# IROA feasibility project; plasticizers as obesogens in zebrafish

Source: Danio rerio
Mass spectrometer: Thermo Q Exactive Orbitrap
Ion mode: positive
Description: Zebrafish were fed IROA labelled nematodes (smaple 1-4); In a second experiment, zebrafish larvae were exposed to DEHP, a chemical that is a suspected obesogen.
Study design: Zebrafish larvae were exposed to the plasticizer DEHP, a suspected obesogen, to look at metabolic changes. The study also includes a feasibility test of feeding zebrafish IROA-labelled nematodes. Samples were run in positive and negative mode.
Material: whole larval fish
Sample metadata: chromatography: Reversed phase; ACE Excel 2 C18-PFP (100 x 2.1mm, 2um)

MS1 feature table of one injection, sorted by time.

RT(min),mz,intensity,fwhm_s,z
1.97,126.524,5.7e4,4,-
1.97,102.535,4.3e4,41,-
2.04,90.976,1.1e5,23,-
2.07,117.055,9.0e4,4,-
2.09,82.537,8.9e4,52,-
2.12,187.108,4.7e4,4,-
2.15,205.118,4.7e4,4,-
2.16,236.110,4.8e4,4,1
2.16,244.129,1.0e5,5,-
2.16,228.097,7.6e4,4,-
2.17,250.080,1.0e5,4,1
2.17,266.053,4.8e4,4,-
2.17,112.050,3.0e5,4,1
2.18,90.976,1.1e5,15,-
2.20,154.083,4.3e4,4,-
2.21,232.128,1.8e5,3,-
2.22,110.519,1.8e5,3,-
2.22,122.027,1.7e5,3,-
2.22,145.029,1.5e5,3,-
2.22,101.023,1.2e5,3,-
2.22,224.110,9.0e4,4,1
2.22,123.048,6.2e4,3,-
2.22,104.034,4.7e4,6,-
2.23,131.032,1.4e5,3,-
2.23,179.004,6.1e4,3,-
2.23,117.518,5.6e4,3,-
2.23,299.118,3.9e4,4,-
2.27,88.076,9.8e4,87,-
2.28,182.067,4.3e4,4,-
2.40,187.986,1.1e5,312,-
2.47,91.524,5.1e4,121,-
2.48,90.548,4.1e4,20,-
2.48,90.976,1.1e5,7,-
2.48,139.964,1.5e5,316,-
2.48,164.147,8.8e4,4,-
2.49,95.153,1.0e5,3,-
2.50,140.152,1.5e5,4,-
2.50,144.168,1.0e5,4,-
2.51,118.984,4.2e4,6,-
2.51,139.128,1.5e5,4,-
2.51,169.976,7.4e4,309,-
2.51,133.099,5.0e4,4,-
2.51,145.954,4.5e4,285,-
2.52,154.083,7.7e4,4,-
2.52,222.074,4.4e4,4,-
2.52,160.104,2.2e5,4,-
2.53,110.009,1.9e5,303,-
2.53,139.119,1.2e5,4,-
2.53,79.520,1.1e5,51,-
2.53,90.110,6.5e4,3,-
2.53,142.962,6.1e4,311,-
2.53,119.045,4.5e4,5,-
2.54,140.126,1.6e5,4,-
2.54,136.115,4.9e4,4,-
2.54,100.932,4.1e4,308,-
2.54,143.959,9.3e4,314,-
2.54,90.503,3.9e4,17,-
2.56,90.548,3.9e4,20,-
2.57,79.520,9.1e4,103,-
2.57,129.020,5.7e4,303,-
2.57,138.081,5.4e4,2,-
2.57,97.534,4.0e4,6,-
2.73,113.034,2.9e5,4,-
2.73,175.107,4.0e4,4,-
2.74,245.076,9.2e4,4,1
2.74,171.534,8.6e4,4,2
2.74,267.058,6.1e4,4,-
2.75,142.123,1.2e5,6,-
2.81,90.977,1.1e5,21,-
2.83,79.022,4.4e4,1,-
2.85,79.022,4.5e4,1,-
2.88,161.032,4.5e4,5,1
2.88,121.040,2.8e5,4,1
2.89,127.072,4.0e4,4,-
3.04,79.022,4.9e4,7,-
3.05,117.110,8.4e4,6,-
3.07,182.067,1.3e5,4,-
3.12,113.060,1.0e5,7,-
3.14,153.052,1.2e5,6,-
3.15,239.101,1.2e5,5,-
3.15,238.092,1.1e5,5,-
3.15,165.064,4.9e4,4,-
3.16,240.109,6.2e4,5,-
3.18,322.077,2.6e5,5,1
3.19,201.028,8.0e4,5,2
3.20,189.521,9.8e4,5,-
3.25,90.977,1.1e5,23,-
3.38,129.064,9.9e4,5,-
3.38,204.063,7.8e4,4,-
3.38,125.069,5.2e4,4,-
3.38,136.076,2.6e5,4,1
3.38,210.082,1.6e5,4,-
3.38,187.098,1.6e5,5,-
3.38,123.044,9.0e4,8,-
3.38,272.053,5.7e4,5,-
3.38,153.064,5.2e4,4,-
3.39,88.076,9.2e4,20,-
3.40,140.982,7.2e4,303,-
3.44,113.023,5.0e4,6,-
3.47,166.073,7.6e4,5,-
3.47,188.054,4.5e4,5,-
3.55,202.033,9.3e4,5,-
3.56,159.535,7.0e4,5,-
3.56,148.026,1.5e5,5,-
3.56,181.060,1.5e5,5,-
3.56,182.067,6.7e4,5,-
3.56,226.057,5.1e4,5,-
3.58,90.977,1.0e5,31,-
3.58,131.533,5.3e4,5,-
3.59,88.076,8.9e4,8,-
3.59,164.092,4.3e4,5,-
3.60,169.047,1.6e5,5,1
3.60,122.528,5.7e4,5,-
3.60,101.060,1.1e5,5,1
3.60,147.065,1.0e5,5,-
3.76,143.054,3.9e4,137,-
3.77,224.110,4.7e4,5,1
3.78,232.128,8.9e4,5,-
3.82,137.987,1.2e5,314,-
3.84,204.134,7.8e4,6,1
3.89,90.977,1.1e5,13,-
3.91,88.076,9.1e4,46,-
3.92,81.014,5.0e4,17,-
3.99,139.087,7.5e4,6,-
4.02,204.134,6.6e4,5,1
4.06,162.007,1.1e5,193,-
4.10,90.977,1.0e5,6,-
4.14,99.044,9.2e4,6,1
4.14,139.037,6.2e4,5,-
4.18,173.078,2.9e5,6,1
4.18,151.096,1.2e5,5,1
4.25,200.972,6.8e4,252,1
4.26,90.977,1.0e5,15,-
4.28,79.520,7.7e4,2,-
4.31,160.973,5.0e4,199,-
4.36,79.520,9.0e4,5,-
4.44,79.520,8.6e4,69,-
4.52,139.087,4.7e4,6,-
4.52,125.003,6.2e4,185,-
4.61,90.020,7.7e4,260,-
4.65,90.977,1.0e5,19,-
4.72,90.977,1.0e5,9,-
4.72,167.977,1.0e5,327,-
4.78,88.076,9.3e4,18,-
4.84,146.029,6.0e4,191,-
4.85,118.942,3.9e4,230,-
4.85,90.977,1.1e5,18,-
4.88,99.003,8.2e4,216,-
4.92,130.017,7.0e4,304,-
4.94,204.122,1.5e5,9,-
4.95,97.008,4.6e4,214,-
4.97,100.112,7.6e4,7,-
4.98,141.978,1.1e5,306,-
4.98,147.989,4.1e4,276,-
5.01,126.998,5.3e4,210,-
5.01,92.010,4.0e4,259,-
5.05,116.966,1.6e5,228,-
5.08,106.992,5.8e4,226,-
5.10,89.035,1.3e5,106,-
5.14,161.969,9.5e4,244,-
5.17,138.986,9.1e4,312,-
5.17,105.003,5.7e4,183,-
5.19,157.973,9.6e4,284,-
5.21,88.525,1.1e5,298,-
5.24,90.977,1.0e5,12,-
5.28,120.981,1.8e5,182,-
5.29,166.986,7.7e4,130,-
5.30,164.531,1.4e5,7,-
5.30,236.077,8.1e4,6,-
5.30,155.527,4.0e4,6,-
5.31,276.070,7.9e4,7,-
5.31,167.034,7.4e4,6,-
5.31,176.040,2.0e5,7,2
5.33,190.002,5.9e4,185,-
5.33,148.976,2.9e5,347,-
5.34,163.965,4.4e4,240,-
5.37,90.977,9.6e4,5,-
5.38,140.961,4.3e4,313,-
5.46,203.139,4.0e4,7,1
5.61,147.112,6.3e4,7,-
5.62,186.980,9.8e4,326,-
5.62,228.133,5.1e4,6,-
5.63,174.053,4.0e4,7,-
5.63,184.985,2.3e5,336,-
5.66,79.520,9.1e4,41,-
5.67,268.104,3.9e4,6,-
5.71,90.976,1.1e5,129,-
5.71,126.027,5.4e4,159,-
5.73,180.990,9.0e4,303,-
5.74,107.033,4.3e4,160,-
5.76,176.013,3.9e4,221,-
5.77,90.550,4.1e4,5,-
5.80,211.002,6.4e4,44,-
5.80,81.014,6.3e4,129,-
5.86,88.521,6.6e4,81,-
5.88,83.536,5.8e4,11,-
5.92,228.133,7.3e4,4,-
5.94,134.045,1.3e5,43,-
5.95,83.037,5.5e4,10,-
5.95,116.071,8.4e4,69,-
5.98,224.127,5.3e4,14,-
6.01,189.123,1.4e5,3,1
6.01,90.502,4.9e4,16,-
6.01,77.999,4.3e4,10,-
6.02,83.536,8.2e4,13,-
6.04,208.047,1.1e5,3,-
6.04,209.054,5.2e4,3,-
6.05,202.179,1.8e5,3,1
6.06,115.039,4.2e4,5,-
6.07,274.090,4.0e4,2,-
6.07,77.999,4.9e4,5,-
6.08,252.108,9.1e4,2,1
6.08,157.083,2.6e5,3,1
6.09,307.043,9.6e4,3,1
6.09,138.043,7.6e4,3,-
6.09,163.026,7.3e4,3,-
6.09,174.534,5.3e4,3,2
6.09,353.039,4.9e4,3,-
6.10,258.480,1.7e5,3,3
6.10,83.037,6.0e4,9,-
6.15,223.802,5.3e4,3,3
6.15,77.999,5.0e4,3,-
6.15,124.076,8.0e4,3,-
6.16,83.037,6.3e4,5,-
6.17,125.060,1.7e5,3,1
6.17,183.062,1.6e5,3,1
6.17,129.536,1.0e5,3,-
6.17,143.070,7.4e4,3,-
6.17,318.054,7.3e4,2,2
6.17,90.521,6.4e4,3,-
6.17,161.081,5.4e4,3,-
6.18,77.999,5.6e4,5,-
6.19,90.548,6.6e4,36,-
6.21,239.102,8.9e4,3,1
6.21,90.550,5.7e4,10,-
6.22,99.014,9.7e4,16,-
6.23,306.081,1.2e5,2,1
6.23,90.504,6.7e4,3,-
6.23,131.974,6.5e4,81,-
6.23,83.037,6.4e4,4,-
6.24,85.076,8.8e4,13,-
6.24,87.092,5.7e4,67,-
6.24,133.097,4.0e4,45,-
6.25,102.055,8.0e4,68,-
6.26,87.004,5.4e4,59,-
6.26,77.999,7.1e4,4,-
6.27,79.520,8.7e4,1,-
6.27,256.057,7.2e4,3,-
6.27,109.074,2.0e5,3,-
6.27,173.103,1.1e5,2,-
6.27,108.536,5.8e4,2,-
6.27,103.054,5.4e4,3,-
6.27,75.055,5.0e4,65,-
6.27,155.079,2.5e5,3,-
6.27,125.097,2.2e5,3,-
6.27,194.088,1.9e5,3,-
6.27,137.069,1.6e5,3,-
6.27,188.068,8.0e4,2,-
6.27,138.091,7.1e4,2,-
6.27,131.049,6.8e4,3,-
6.27,84.081,6.5e4,25,-
6.27,170.100,6.0e4,3,-
6.27,108.518,5.7e4,5,-
6.27,76.039,5.2e4,96,-
6.27,97.074,4.1e4,3,-
6.28,149.059,8.8e4,2,-
6.28,113.069,6.3e4,3,-
6.28,202.179,5.9e4,8,-
6.28,167.083,5.5e4,3,-
6.28,163.997,3.9e4,80,-
6.28,131.081,2.8e5,51,-
6.28,143.040,1.4e5,102,-
6.28,129.066,1.0e5,57,-
6.29,111.541,4.6e4,4,-
6.29,99.506,3.9e4,2,-
6.29,79.520,8.2e4,58,-
6.29,161.003,6.5e4,96,-
6.29,83.536,1.0e5,6,-
6.29,164.994,6.9e4,119,-
6.29,206.102,5.5e4,2,-
6.30,162.002,5.3e4,90,-
6.30,224.041,4.1e4,2,-
6.30,186.956,1.2e5,179,-
6.30,191.139,6.4e4,2,-
6.31,113.963,3.3e5,109,-
6.31,118.123,1.8e5,5,1
6.31,83.536,7.7e4,1,-
6.31,173.078,4.4e4,10,-
6.32,81.014,5.2e4,35,-
6.33,108.081,5.1e4,8,-
6.34,253.118,5.4e4,2,-
6.34,90.548,7.6e4,12,-
6.34,83.037,6.6e4,3,-
6.35,175.118,5.3e4,2,-
6.36,275.074,1.6e5,2,1
6.37,228.133,1.7e5,2,-
6.37,220.116,7.8e4,2,1
6.38,83.037,6.3e4,3,-
6.39,135.041,4.2e4,11,-
6.40,268.104,3.0e5,2,-
6.40,83.536,8.4e4,6,-
6.40,290.085,6.3e4,2,-
6.42,119.001,8.8e4,110,-
6.42,323.068,3.9e4,2,-
6.43,113.060,2.2e5,12,-
6.44,252.076,1.0e5,2,2
6.44,190.993,6.6e4,113,-
6.44,97.991,6.3e4,57,-
6.45,90.550,6.6e4,2,-
6.46,83.037,6.8e4,8,-
6.46,83.022,4.5e4,10,-
6.46,83.536,8.8e4,5,-
6.46,70.514,4.2e4,8,-
6.47,109.022,4.2e4,17,-
6.47,135.101,5.6e4,7,-
6.47,116.546,5.4e4,4,-
6.49,219.134,5.1e4,3,-
6.49,241.104,4.7e4,2,-
6.49,370.245,5.6e4,5,1
6.50,185.627,2.9e5,4,2
6.51,212.110,6.7e4,2,-
6.51,219.125,1.6e5,3,-
6.52,123.080,1.4e5,9,-
6.52,112.050,1.0e5,2,-
6.52,239.102,7.9e4,2,-
6.52,313.515,6.8e4,3,3
6.54,220.116,7.6e4,2,1
6.54,228.133,1.5e5,2,-
6.54,99.014,1.3e5,85,-
6.54,220.647,7.3e4,2,2
6.54,267.133,3.9e4,2,-
6.55,140.107,1.1e5,10,-
6.55,90.504,7.1e4,7,-
6.55,150.091,5.3e4,3,1
6.56,83.536,9.1e4,13,-
6.59,83.037,6.8e4,4,-
6.59,207.639,6.6e4,2,2
6.60,90.550,6.9e4,7,-
6.60,287.076,4.4e4,2,-
6.61,112.050,7.8e4,2,-
6.62,159.112,9.6e4,2,-
6.62,98.536,7.7e4,2,-
6.62,119.551,6.5e4,3,-
6.62,118.030,6.1e4,2,-
6.62,128.556,3.9e4,2,-
6.62,128.054,3.3e5,3,-
6.62,124.087,1.6e5,88,-
6.62,220.117,1.5e5,2,1
6.62,228.133,1.1e5,2,-
6.62,201.043,9.6e4,3,-
6.62,115.075,7.2e4,3,-
6.62,110.044,5.8e4,2,-
6.62,111.060,3.9e4,3,-
6.62,139.562,3.9e4,3,-
6.63,170.544,1.5e5,2,2
6.63,265.079,9.1e4,2,1
6.63,117.055,5.6e4,2,-
6.63,216.099,5.4e4,7,-
6.63,197.078,4.8e4,2,-
6.63,182.052,9.3e4,2,2
6.63,243.097,6.1e4,2,-
6.64,246.144,4.2e4,3,-
6.64,70.514,4.0e4,5,-
6.65,77.999,7.5e4,11,-
6.65,240.180,2.5e5,2,1
6.65,85.076,1.1e5,58,-
6.65,212.149,1.1e5,2,-
6.65,126.044,5.1e4,2,-
6.65,279.074,4.3e4,2,-
6.65,134.045,2.9e5,2,1
6.65,90.521,8.9e4,4,-
6.65,166.122,7.6e4,9,-
6.65,262.139,3.9e4,4,-
6.66,179.128,6.8e4,2,-
6.66,124.037,5.4e4,66,-
6.66,222.644,6.7e4,2,2
6.67,232.128,2.4e5,2,-
6.67,224.111,1.1e5,2,-
6.68,339.193,1.7e5,2,3
6.68,83.037,7.7e4,18,-
6.68,210.062,1.0e5,2,-
6.68,128.118,4.5e4,49,-
6.70,115.075,5.5e4,3,-
6.71,243.126,1.4e5,2,-
6.71,250.093,5.6e4,2,-
6.71,291.085,4.3e4,2,2
6.72,218.138,9.4e4,2,-
6.72,100.076,4.6e4,31,-
6.73,147.076,4.2e4,2,-
6.74,234.123,9.3e4,5,1
6.74,189.076,4.5e4,3,-
6.75,112.050,5.0e4,2,-
6.75,171.065,4.7e4,2,-
6.75,91.524,9.8e4,61,-
6.75,83.536,9.5e4,3,-
6.75,90.521,1.0e5,2,-
6.75,70.514,4.3e4,9,-
6.76,173.030,6.2e4,153,-
6.77,171.060,4.1e4,2,-
6.77,243.126,1.6e5,2,-
